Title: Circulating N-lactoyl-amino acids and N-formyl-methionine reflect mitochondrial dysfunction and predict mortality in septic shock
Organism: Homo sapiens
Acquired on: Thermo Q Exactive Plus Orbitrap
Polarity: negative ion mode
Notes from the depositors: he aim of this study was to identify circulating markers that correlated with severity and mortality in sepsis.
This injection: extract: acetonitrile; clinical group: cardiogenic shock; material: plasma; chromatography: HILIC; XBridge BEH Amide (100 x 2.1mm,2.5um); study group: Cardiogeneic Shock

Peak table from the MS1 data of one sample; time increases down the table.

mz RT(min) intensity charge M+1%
295.086 7.01 1.1e4 - -
268.902 7.01 9.4e3 - -
73.013 7.01 9.1e3 - -
326.909 7.03 1.3e4 - -
229.966 7.03 1.2e4 - -
315.928 7.06 1.5e4 - -
532.983 7.08 1.4e4 - -
316.981 7.08 1.1e4 - -
236.919 7.10 1.5e4 - -
334.939 7.10 1.2e4 - -
134.025 7.10 1.1e4 - -
177.129 7.10 1.1e4 - -
287.912 7.12 1.1e4 - -
164.513 7.12 9.2e3 - -
237.951 7.14 1.2e4 - -
137.987 7.14 1.1e4 - -
192.088 7.14 1.1e4 - -
241.120 7.17 1.3e4 - -
94.972 7.17 1.2e4 - -
185.082 7.21 1.7e4 - -
125.024 7.21 1.4e4 - -
172.062 7.21 1.2e4 - -
574.994 7.21 1.2e4 - -
124.052 7.21 1.1e4 - -
114.936 7.21 1.1e4 - -
117.030 7.21 1.0e4 - -
398.124 7.23 1.4e4 - -
118.030 7.23 1.3e4 - -
98.967 7.23 1.2e4 - -
96.029 7.23 1.0e4 - -
265.148 7.25 2.0e4 - -
288.992 7.25 1.1e4 - -
115.023 7.25 8.7e3 - -
191.108 7.28 1.3e4 - -
168.989 7.28 1.2e4 - -
92.928 7.28 1.2e4 - -
295.808 7.28 1.2e4 - -
155.009 7.28 8.6e3 - -
310.141 7.28 8.5e3 - -
144.992 7.30 1.2e4 - -
